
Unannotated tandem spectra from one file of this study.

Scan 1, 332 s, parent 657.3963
| m/z | rel. int. |
|---|---|
| 75.0737 | 62 |
| 220.0405 | 100 |
| 407.9129 | 64 |
| 472.0343 | 73 |
| 518.2739 | 77 |

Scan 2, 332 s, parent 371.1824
| m/z | rel. int. |
|---|---|
| 111.0444 | 1 |
| 122.9142 | 1 |
| 165.0549 | 4 |
| 236.1355 | 1 |
| 247.1302 | 10 |
| 253.1669 | 1 |
| 261.1466 | 1 |
| 304.2390 | 1 |
| 353.1722 | 4 |
| 371.1824 | 100 |

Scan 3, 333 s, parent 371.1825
| m/z | rel. int. |
|---|---|
| 111.0441 | 95 |
| 165.0549 | 100 |
| 199.0554 | 27 |
| 220.0411 | 32 |
| 220.9203 | 24 |
| 304.2500 | 24 |
| 371.1823 | 92 |

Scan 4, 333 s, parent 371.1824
| m/z | rel. int. |
|---|---|
| 81.0537 | 56 |
| 111.0442 | 100 |
| 165.0540 | 77 |
| 207.0170 | 60 |
| 220.0424 | 97 |
| 243.9248 | 73 |
| 304.7465 | 59 |

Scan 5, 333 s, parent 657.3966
| m/z | rel. int. |
|---|---|
| 63.0178 | 11 |
| 129.1010 | 13 |
| 147.9342 | 14 |
| 160.0951 | 12 |
| 165.1060 | 11 |
| 185.0427 | 100 |
| 216.2220 | 13 |
| 220.0439 | 19 |
| 495.3415 | 27 |

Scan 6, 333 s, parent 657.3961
| m/z | rel. int. |
|---|---|
| 69.6589 | 90 |
| 99.0271 | 88 |
| 113.0993 | 94 |
| 113.4432 | 94 |
| 114.5029 | 88 |
| 159.2200 | 95 |
| 201.3799 | 97 |
| 227.5058 | 100 |
| 254.3238 | 92 |

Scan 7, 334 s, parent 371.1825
| m/z | rel. int. |
|---|---|
| 66.0689 | 6 |
| 111.0439 | 100 |
| 165.0561 | 9 |
| 220.0454 | 9 |
| 269.7233 | 6 |
| 273.9233 | 7 |
| 371.1817 | 14 |

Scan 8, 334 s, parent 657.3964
| m/z | rel. int. |
|---|---|
| 185.0411 | 23 |
| 220.0468 | 3 |
| 263.9756 | 3 |
| 330.7206 | 3 |
| 340.7581 | 3 |
| 436.3024 | 3 |
| 451.3523 | 17 |
| 495.3452 | 31 |
| 655.4747 | 3 |
| 657.3964 | 100 |

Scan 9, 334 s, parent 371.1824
| m/z | rel. int. |
|---|---|
| 55.0545 | 5 |
| 83.0489 | 6 |
| 111.0440 | 100 |
| 220.0506 | 8 |
| 317.3627 | 5 |

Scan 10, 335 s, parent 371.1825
| m/z | rel. int. |
|---|---|
| 70.9495 | 6 |
| 111.0442 | 100 |
| 165.0544 | 58 |
| 304.2503 | 13 |

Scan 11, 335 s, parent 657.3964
| m/z | rel. int. |
|---|---|
| 177.1361 | 6 |
| 185.0417 | 26 |
| 206.9854 | 7 |
| 220.0490 | 11 |
| 350.3344 | 6 |
| 451.3496 | 13 |
| 495.3402 | 31 |
| 533.1677 | 8 |
| 657.3956 | 100 |

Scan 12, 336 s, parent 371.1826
| m/z | rel. int. |
|---|---|
| 111.0440 | 4 |
| 165.0546 | 12 |
| 205.0835 | 4 |
| 247.1302 | 1 |
| 259.1305 | 24 |
| 261.1470 | 2 |
| 353.1718 | 14 |
| 371.1827 | 100 |

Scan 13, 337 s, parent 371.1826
| m/z | rel. int. |
|---|---|
| 111.0440 | 100 |
| 133.0259 | 6 |
| 165.0544 | 8 |
| 205.0833 | 4 |
| 353.1720 | 6 |
| 371.1819 | 7 |

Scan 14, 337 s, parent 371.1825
| m/z | rel. int. |
|---|---|
| 55.0546 | 10 |
| 83.0492 | 6 |
| 111.0440 | 100 |

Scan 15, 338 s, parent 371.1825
| m/z | rel. int. |
|---|---|
| 111.0441 | 100 |
| 133.0260 | 6 |
| 353.1719 | 6 |
| 371.1817 | 6 |

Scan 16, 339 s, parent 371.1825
| m/z | rel. int. |
|---|---|
| 55.0545 | 9 |
| 83.0490 | 6 |
| 111.0440 | 100 |

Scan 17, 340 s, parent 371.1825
| m/z | rel. int. |
|---|---|
| 111.0441 | 100 |
| 133.0259 | 5 |
| 353.1721 | 5 |
| 371.1815 | 5 |

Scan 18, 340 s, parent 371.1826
| m/z | rel. int. |
|---|---|
| 111.0441 | 45 |
| 133.0260 | 13 |
| 205.0830 | 6 |
| 261.1461 | 25 |
| 353.1722 | 69 |
| 371.1826 | 100 |

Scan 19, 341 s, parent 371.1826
| m/z | rel. int. |
|---|---|
| 111.0440 | 41 |
| 133.0259 | 13 |
| 146.0341 | 3 |
| 205.0833 | 6 |
| 261.1461 | 23 |
| 353.1721 | 65 |
| 371.1825 | 100 |

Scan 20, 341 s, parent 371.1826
| m/z | rel. int. |
|---|---|
| 111.0441 | 100 |
| 353.1706 | 4 |
| 371.1813 | 5 |

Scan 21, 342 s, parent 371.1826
| m/z | rel. int. |
|---|---|
| 111.0439 | 40 |
| 133.0259 | 13 |
| 205.0831 | 5 |
| 261.1461 | 21 |
| 353.1721 | 66 |
| 371.1826 | 100 |

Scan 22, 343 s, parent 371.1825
| m/z | rel. int. |
|---|---|
| 111.0440 | 100 |
| 371.1857 | 4 |

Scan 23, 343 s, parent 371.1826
| m/z | rel. int. |
|---|---|
| 55.0546 | 11 |
| 83.0491 | 5 |
| 111.0441 | 100 |

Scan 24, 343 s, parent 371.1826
| m/z | rel. int. |
|---|---|
| 111.0442 | 39 |
| 133.0261 | 5 |
| 175.0474 | 3 |
| 205.0850 | 4 |
| 234.0059 | 3 |
| 261.1464 | 25 |
| 353.1716 | 64 |
| 371.1828 | 100 |

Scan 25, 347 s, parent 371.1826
| m/z | rel. int. |
|---|---|
| 81.0079 | 52 |
| 82.0787 | 57 |
| 111.0444 | 91 |
| 173.9069 | 62 |
| 220.0419 | 100 |
| 247.9368 | 54 |
| 263.1989 | 54 |

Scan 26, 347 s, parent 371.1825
| m/z | rel. int. |
|---|---|
| 111.0440 | 21 |
| 150.0000 | 10 |
| 331.2289 | 12 |
| 353.1713 | 52 |
| 371.1817 | 100 |

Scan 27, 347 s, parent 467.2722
| m/z | rel. int. |
|---|---|
| 141.0523 | 4 |
| 155.0678 | 19 |
| 208.1303 | 5 |
| 254.1361 | 77 |
| 354.1883 | 100 |

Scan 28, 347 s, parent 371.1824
| m/z | rel. int. |
|---|---|
| 71.9699 | 24 |
| 93.9112 | 23 |
| 111.0441 | 100 |
| 117.9621 | 25 |
| 136.8604 | 26 |
| 137.0601 | 24 |
| 150.0279 | 22 |
| 220.0473 | 43 |

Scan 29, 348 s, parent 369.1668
| m/z | rel. int. |
|---|---|
| 103.9477 | 22 |
| 111.0440 | 100 |
| 268.9258 | 21 |
| 281.2122 | 22 |

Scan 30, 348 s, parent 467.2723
| m/z | rel. int. |
|---|---|
| 72.0808 | 67 |
| 155.0672 | 81 |
| 204.0470 | 68 |
| 220.0479 | 100 |
| 404.2967 | 78 |

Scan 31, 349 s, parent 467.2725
| m/z | rel. int. |
|---|---|
| 155.0679 | 19 |
| 254.1360 | 83 |
| 354.1881 | 100 |

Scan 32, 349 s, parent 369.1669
| m/z | rel. int. |
|---|---|
| 83.0314 | 21 |
| 111.0440 | 100 |
| 220.0431 | 31 |
| 302.8082 | 28 |
| 315.0425 | 26 |

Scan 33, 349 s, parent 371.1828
| m/z | rel. int. |
|---|---|
| 111.0440 | 100 |
| 119.1281 | 24 |
| 220.0433 | 34 |
| 220.8088 | 22 |

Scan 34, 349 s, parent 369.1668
| m/z | rel. int. |
|---|---|
| 111.0440 | 66 |
| 212.1492 | 49 |
| 220.0517 | 72 |
| 344.0838 | 39 |
| 353.1708 | 100 |

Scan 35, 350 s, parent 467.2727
| m/z | rel. int. |
|---|---|
| 141.0527 | 7 |
| 155.0671 | 13 |
| 189.1466 | 7 |
| 220.0436 | 13 |
| 254.1360 | 71 |
| 274.7630 | 6 |
| 354.1894 | 100 |

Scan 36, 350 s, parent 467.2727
| m/z | rel. int. |
|---|---|
| 54.9154 | 54 |
| 95.0495 | 56 |
| 220.0574 | 100 |
| 454.1495 | 69 |

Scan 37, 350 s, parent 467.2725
| m/z | rel. int. |
|---|---|
| 254.1362 | 19 |
| 354.1884 | 100 |
| 467.2732 | 23 |

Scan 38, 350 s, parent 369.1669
| m/z | rel. int. |
|---|---|
| 220.0482 | 78 |
| 327.6610 | 63 |
| 346.3581 | 58 |
| 353.1740 | 100 |

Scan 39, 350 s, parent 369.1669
| m/z | rel. int. |
|---|---|
| 111.0442 | 100 |
| 220.0514 | 65 |
| 238.0116 | 30 |
| 243.2865 | 37 |
| 367.1852 | 30 |

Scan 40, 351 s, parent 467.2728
| m/z | rel. int. |
|---|---|
| 106.0550 | 11 |
| 155.0674 | 15 |
| 190.9995 | 13 |
| 254.1364 | 100 |
| 354.1893 | 96 |

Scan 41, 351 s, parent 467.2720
| m/z | rel. int. |
|---|---|
| 254.1361 | 21 |
| 354.1886 | 100 |
| 463.2062 | 4 |
| 467.2735 | 24 |

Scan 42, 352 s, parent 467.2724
| m/z | rel. int. |
|---|---|
| 56.0881 | 55 |
| 61.0075 | 49 |
| 67.0543 | 100 |
| 87.9255 | 57 |
| 121.8457 | 49 |
| 388.2692 | 59 |

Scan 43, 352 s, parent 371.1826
| m/z | rel. int. |
|---|---|
| 89.0127 | 82 |
| 113.9091 | 100 |
| 186.7815 | 75 |
| 356.8486 | 84 |

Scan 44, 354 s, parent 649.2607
| m/z | rel. int. |
|---|---|
| 50.7485 | 28 |
| 59.8376 | 31 |
| 95.0495 | 59 |
| 107.0855 | 58 |
| 216.3094 | 65 |
| 216.3333 | 100 |
| 228.6976 | 31 |
| 258.5116 | 35 |
| 504.6652 | 35 |

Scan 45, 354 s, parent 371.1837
| m/z | rel. int. |
|---|---|
| 286.0834 | 6 |
| 301.1069 | 27 |
| 325.1431 | 13 |
| 340.1668 | 100 |
| 341.1371 | 9 |
| 356.1616 | 15 |
| 371.1851 | 82 |

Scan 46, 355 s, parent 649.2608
| m/z | rel. int. |
|---|---|
| 54.0079 | 15 |
| 69.9784 | 14 |
| 83.0486 | 19 |
| 95.0495 | 15 |
| 215.8068 | 100 |
| 347.8130 | 16 |
| 489.1775 | 16 |
| 549.2086 | 20 |

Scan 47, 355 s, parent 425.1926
| m/z | rel. int. |
|---|---|
| 67.9721 | 17 |
| 70.9491 | 18 |
| 125.0109 | 17 |
| 304.2596 | 29 |
| 348.2216 | 19 |
| 363.1189 | 19 |
| 364.1281 | 19 |
| 379.1506 | 100 |

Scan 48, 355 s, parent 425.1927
| m/z | rel. int. |
|---|---|
| 83.1154 | 2 |
| 215.7880 | 12 |
| 304.2462 | 2 |
| 312.2378 | 2 |
| 379.1515 | 36 |
| 395.1464 | 3 |
| 410.1692 | 8 |
| 425.1927 | 100 |

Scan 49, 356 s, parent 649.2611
| m/z | rel. int. |
|---|---|
| 56.0067 | 60 |
| 134.1263 | 70 |
| 304.2563 | 100 |
| 535.0674 | 83 |

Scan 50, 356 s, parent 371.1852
| m/z | rel. int. |
|---|---|
| 227.0700 | 83 |
| 241.0856 | 26 |
| 257.0803 | 27 |
| 269.0807 | 42 |
| 271.0601 | 21 |
| 271.0964 | 21 |
| 299.0927 | 22 |
| 313.1432 | 20 |
| 325.1435 | 100 |
| 341.1393 | 22 |

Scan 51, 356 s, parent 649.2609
| m/z | rel. int. |
|---|---|
| 471.1735 | 6 |
| 487.2098 | 10 |
| 489.1856 | 10 |
| 505.2211 | 11 |
| 511.5508 | 8 |
| 549.2083 | 80 |
| 600.9313 | 6 |
| 605.2693 | 28 |
| 631.2522 | 6 |
| 649.2636 | 100 |

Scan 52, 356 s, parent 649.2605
| m/z | rel. int. |
|---|---|
| 79.9116 | 73 |
| 147.8807 | 76 |
| 255.8609 | 82 |
| 485.1145 | 100 |
| 598.5928 | 73 |

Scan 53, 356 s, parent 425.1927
| m/z | rel. int. |
|---|---|
| 155.1631 | 2 |
| 215.7778 | 10 |
| 283.1832 | 2 |
| 304.2574 | 3 |
| 313.9823 | 2 |
| 379.1502 | 33 |
| 395.1432 | 4 |
| 410.1715 | 11 |
| 425.1932 | 100 |

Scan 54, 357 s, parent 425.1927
| m/z | rel. int. |
|---|---|
| 86.1854 | 53 |
| 104.4605 | 47 |
| 135.1097 | 53 |
| 216.3380 | 100 |
| 304.2578 | 64 |
| 379.1528 | 97 |

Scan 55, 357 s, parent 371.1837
| m/z | rel. int. |
|---|---|
| 301.1065 | 31 |
| 325.1059 | 36 |
| 325.1436 | 52 |
| 327.0856 | 12 |
| 340.1288 | 45 |
| 340.1671 | 100 |
| 341.1384 | 23 |
| 342.1096 | 12 |
| 356.1645 | 21 |
| 371.1851 | 52 |

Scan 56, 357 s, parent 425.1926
| m/z | rel. int. |
|---|---|
| 53.8900 | 98 |
| 58.7116 | 100 |

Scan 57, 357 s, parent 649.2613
| m/z | rel. int. |
|---|---|
| 83.0271 | 9 |
| 304.2578 | 14 |
| 452.3528 | 9 |
| 487.2073 | 8 |
| 489.1831 | 11 |
| 549.2086 | 76 |
| 605.2706 | 9 |
| 619.2440 | 9 |
| 631.2490 | 10 |
| 649.2626 | 100 |

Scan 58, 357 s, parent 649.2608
| m/z | rel. int. |
|---|---|
| 148.9798 | 69 |
| 179.8124 | 64 |
| 220.0417 | 85 |
| 271.1331 | 75 |
| 347.0518 | 78 |
| 435.8687 | 100 |

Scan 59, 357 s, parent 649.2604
| m/z | rel. int. |
|---|---|
| 53.0726 | 69 |
| 53.9775 | 66 |
| 90.1158 | 79 |
| 198.7644 | 80 |
| 326.3667 | 92 |
| 461.1657 | 90 |
| 545.1924 | 100 |

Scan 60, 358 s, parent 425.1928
| m/z | rel. int. |
|---|---|
| 92.0195 | 8 |
| 103.9010 | 9 |
| 215.7899 | 56 |
| 379.1495 | 19 |
| 387.4645 | 8 |
| 425.1934 | 100 |
